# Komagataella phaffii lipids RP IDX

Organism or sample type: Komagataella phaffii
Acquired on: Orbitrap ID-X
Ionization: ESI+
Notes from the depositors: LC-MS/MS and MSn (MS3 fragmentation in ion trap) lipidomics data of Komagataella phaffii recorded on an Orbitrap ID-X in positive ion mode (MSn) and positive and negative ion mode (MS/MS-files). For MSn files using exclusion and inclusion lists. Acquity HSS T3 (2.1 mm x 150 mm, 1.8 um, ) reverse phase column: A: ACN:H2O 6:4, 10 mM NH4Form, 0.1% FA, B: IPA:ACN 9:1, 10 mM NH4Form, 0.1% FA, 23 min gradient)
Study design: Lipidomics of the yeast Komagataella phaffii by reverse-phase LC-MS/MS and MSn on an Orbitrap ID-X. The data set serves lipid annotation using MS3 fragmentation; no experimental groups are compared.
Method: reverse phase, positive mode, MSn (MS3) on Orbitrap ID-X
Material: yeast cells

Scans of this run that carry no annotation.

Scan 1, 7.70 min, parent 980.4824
147.070 5.9
299.026 10.0
349.675 4.1
355.260 11.8
430.139 5.2
571.566 11.4
589.820 5.4
593.328 12.6
593.636 11.9
594.127 11.7
660.743 3.7
717.564 44.5
718.620 6.3
776.591 100.0
777.599 46.6
839.443 4.0
964.500 3.7
972.235 6.5

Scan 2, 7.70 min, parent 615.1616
133.129 18.9
177.078 19.4
223.213 20.3
225.809 19.2
227.108 17.2
282.215 22.4
284.072 17.1
297.771 17.2
298.248 25.9
299.169 100.0
299.974 78.7
301.083 40.0
301.970 32.3
355.136 31.5
357.073 98.0
358.147 79.0
372.997 16.9
415.238 24.7

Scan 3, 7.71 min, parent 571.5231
78.993 20.3
80.993 27.1
83.020 10.7
90.916 12.6
93.047 50.1
95.000 40.7
105.076 7.1
107.037 25.9
119.028 14.4
121.116 100.0
123.002 24.4
131.010 13.4
135.101 10.4
137.130 14.8
141.103 5.7
173.098 4.9
220.136 5.8
309.757 13.5

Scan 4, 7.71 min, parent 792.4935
86.933 2.2
162.963 16.2
184.001 20.0
232.991 2.0
242.876 2.8
267.032 1.6
354.824 2.5
384.905 1.4
429.199 3.3
530.662 2.6
538.426 1.4
571.481 13.3
609.605 12.4
610.053 4.5
611.594 1.4
717.425 1.2
732.539 1.4
733.441 100.0

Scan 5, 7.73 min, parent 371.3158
70.989 7.6
72.988 6.4
101.141 32.2
111.037 36.5
129.079 100.0
129.851 6.7
147.073 78.1
223.196 4.1
225.194 4.6
228.150 3.8
235.250 6.6
259.038 6.5
285.002 15.3
290.190 4.7
335.057 4.6
354.172 3.8
354.926 10.0
355.322 8.3

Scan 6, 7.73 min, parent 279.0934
80.983 7.1
86.928 4.1
96.897 2.7
145.014 1.2
148.915 5.0
159.929 1.1
167.082 3.8
173.075 1.6
177.211 1.9
179.093 2.9
195.044 6.6
204.965 1.4
219.082 2.9
223.027 25.1
233.095 2.7
237.223 2.4
251.144 13.8
279.096 100.0

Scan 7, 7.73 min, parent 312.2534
88.961 12.3
95.044 10.3
99.018 6.3
103.064 4.8
112.921 4.6
121.137 46.3
133.017 4.1
165.081 16.0
178.080 10.2
183.066 100.0
192.863 4.6
210.016 4.2
211.059 5.1
213.027 5.0
231.082 6.3
238.038 3.5
248.280 4.9
254.216 4.4

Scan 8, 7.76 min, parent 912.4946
147.001 16.9
162.883 2.9
396.945 2.0
447.196 3.7
522.279 3.8
571.497 25.2
593.490 26.2
593.917 1.4
594.819 2.8
661.612 2.6
663.036 2.0
717.484 37.9
717.943 2.1
776.617 100.0
777.037 6.0
777.487 2.3
777.869 8.4
846.298 3.5

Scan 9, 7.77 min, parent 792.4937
153.126 5.4
162.931 36.9
184.054 21.1
233.962 6.5
350.856 7.0
450.022 7.6
451.850 6.5
501.190 6.4
521.865 4.9
571.709 11.0
602.683 4.6
609.381 8.1
731.819 4.6
733.566 100.0
733.961 7.2
734.730 6.3
777.861 6.5
783.722 5.4

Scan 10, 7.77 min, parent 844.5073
146.987 12.2
166.879 1.2
243.153 1.4
369.154 1.2
463.253 2.2
526.743 1.3
571.560 7.2
572.722 1.9
593.477 48.9
617.538 1.5
717.417 39.5
717.811 3.1
719.333 1.5
776.050 1.4
776.597 100.0
777.242 1.6
777.717 4.8
778.453 3.6

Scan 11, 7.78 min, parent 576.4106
89.013 23.4
100.000 14.6
130.144 8.9
165.033 13.7
176.935 17.3
233.250 24.5
255.152 18.0
277.112 14.4
294.772 8.3
304.726 42.9
321.133 16.8
447.396 70.7
471.080 18.5
473.821 11.5
518.443 9.8
559.133 39.7
559.473 100.0

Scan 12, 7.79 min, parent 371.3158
85.018 5.0
91.016 5.2
111.080 55.5
129.060 100.0
147.075 55.5
164.945 6.1
179.172 4.3
226.803 3.3
227.116 5.1
259.204 5.3
268.317 3.0
282.291 2.0
299.079 2.7
338.846 3.3
354.847 5.2

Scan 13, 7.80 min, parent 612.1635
147.100 2.6
147.107 5.1
147.114 2.8
147.122 1.8
223.063 38.0
262.848 2.0
281.051 13.5
297.082 98.9
299.062 60.2
328.651 1.6
355.070 100.0
371.101 37.1
373.081 10.8
394.139 1.6
430.782 1.8
505.087 1.9
595.139 2.3
612.162 1.6

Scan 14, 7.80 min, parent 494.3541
96.101 4.3
104.083 44.0
154.869 4.9
184.036 100.0
184.850 12.4
185.216 7.0
292.810 5.2

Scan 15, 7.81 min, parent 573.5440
78.957 29.1
81.076 85.6
81.981 6.0
83.077 39.0
91.127 13.4
93.076 55.0
93.997 5.8
95.109 100.0
97.084 34.4
105.142 6.9
109.105 51.6
119.089 6.0
121.154 39.2
123.072 18.5
132.994 8.6
135.116 29.0
149.036 7.7
175.135 9.0

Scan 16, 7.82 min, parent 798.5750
163.086 3.5
184.086 100.0
218.824 2.7
395.976 3.4
510.808 7.6
520.641 2.3
566.669 3.8
754.159 3.0
754.632 90.3
755.115 10.3

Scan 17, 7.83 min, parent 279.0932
80.939 18.3
109.048 10.2
144.883 11.4
149.001 39.1
165.100 20.0
166.930 12.9
173.126 25.4
173.795 9.5
195.142 53.0
201.018 12.9
205.100 19.0
211.130 9.1
220.272 13.3
223.085 100.0
235.122 17.1
242.796 6.1
251.038 55.8

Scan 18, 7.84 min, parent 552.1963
72.987 11.9
91.114 30.6
133.155 6.7
165.025 5.6
220.974 9.9
222.975 52.9
225.035 11.9
284.966 19.3
296.887 15.3
299.001 16.0
355.067 100.0
370.400 6.8
371.080 95.5
371.433 10.2
428.800 7.7
429.294 6.9
445.171 8.2
535.518 8.7

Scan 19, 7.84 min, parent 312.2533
58.961 4.0
94.875 7.4
120.960 17.0
133.033 13.5
139.164 5.3
159.207 5.4
165.019 25.2
183.049 100.0
193.081 6.6
207.133 13.0
217.937 7.9
226.100 5.4
231.116 8.9
252.084 6.8
277.184 12.3

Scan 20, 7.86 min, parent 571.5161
79.018 19.9
81.005 100.0
83.046 46.0
85.053 6.7
93.089 67.1
95.094 61.4
97.067 8.6
107.112 26.1
109.030 33.3
109.888 7.6
111.119 11.2
121.022 22.6
133.103 10.4
135.145 19.8
147.137 14.7
148.861 14.4
175.016 9.0
248.921 8.0

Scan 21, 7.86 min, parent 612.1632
91.086 1.7
149.117 1.3
223.103 50.5
225.085 7.4
280.997 36.7
283.062 1.5
285.011 5.6
297.122 42.0
297.876 2.0
298.979 53.6
299.679 1.3
355.080 100.0
356.061 3.5
359.047 1.4
371.119 15.9
372.926 4.6
475.014 1.6
595.188 1.4

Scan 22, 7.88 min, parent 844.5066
134.963 3.2
147.032 11.7
255.269 3.5
368.854 3.9
486.920 2.8
503.281 4.2
564.494 3.8
593.417 47.1
594.049 5.6
594.694 3.2
619.661 2.9
717.448 33.9
717.891 4.1
718.651 5.3
776.622 100.0
777.200 8.4
777.772 5.5
798.777 4.8

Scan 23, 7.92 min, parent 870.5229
146.903 7.0
597.544 8.5
619.159 1.2
619.537 35.7
620.170 3.1
620.652 1.2
743.133 2.2
743.495 28.3
801.789 1.6
802.625 100.0
803.186 1.8
803.607 6.7

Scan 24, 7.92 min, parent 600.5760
78.990 22.8
81.040 89.8
83.043 19.4
91.082 12.5
93.012 21.9
95.058 100.0
96.028 7.3
105.024 10.2
107.118 23.5
109.120 46.2
119.051 9.6
121.084 21.5
123.135 16.1
133.166 8.6
135.160 14.8
137.101 14.2
147.126 13.8
175.047 7.2

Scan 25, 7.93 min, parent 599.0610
78.981 20.1
81.004 100.0
83.113 16.8
91.065 6.6
93.056 29.0
95.073 89.5
97.066 18.1
105.063 16.1
107.096 16.9
111.089 8.8
121.094 18.3
123.101 27.3
133.057 15.4
135.160 11.6
137.119 14.0
147.066 7.3
161.067 8.8
175.162 7.3

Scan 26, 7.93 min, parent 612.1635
91.078 1.5
223.086 52.2
224.130 1.5
224.968 7.8
281.075 40.3
282.902 1.4
285.125 5.1
296.709 1.5
297.089 46.0
297.991 2.4
298.987 56.1
354.706 3.7
355.042 100.0
355.985 3.4
371.134 15.8
373.080 4.6
418.874 1.6
474.957 4.1

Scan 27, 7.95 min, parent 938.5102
121.123 1.7
146.993 6.0
174.984 1.0
465.146 3.4
597.494 12.3
619.501 49.0
619.897 3.3
620.309 7.9
733.450 1.8
743.502 39.1
744.585 5.8
802.248 1.7
802.602 100.0
803.374 3.6
803.832 2.6
804.672 1.3
844.731 1.4

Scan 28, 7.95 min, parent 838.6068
104.012 4.1
183.937 100.0
225.231 7.5
235.265 4.0
355.068 3.0
386.998 3.2
537.034 4.5
554.979 3.3
561.569 70.7
562.423 6.0
621.604 4.9
744.671 5.0
780.087 3.1
780.559 86.1
781.286 17.0
781.770 3.8
803.561 3.1
804.557 6.0

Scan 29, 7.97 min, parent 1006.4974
146.968 9.3
568.089 4.3
597.372 9.5
619.549 34.1
620.804 2.5
705.539 1.8
743.500 22.7
744.544 5.2
802.553 100.0
802.955 5.2
803.510 9.4
803.935 3.1
804.713 7.0
870.803 6.0
887.383 1.7
920.660 1.9
936.484 3.2
948.489 3.2

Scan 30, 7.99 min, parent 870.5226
146.972 13.2
463.137 1.1
597.551 8.0
598.087 1.9
619.502 35.3
620.471 4.3
743.528 27.5
744.148 1.1
744.547 1.5
801.741 1.3
802.171 2.3
802.584 100.0
803.097 3.1
803.594 6.5
804.036 1.1
804.460 1.1
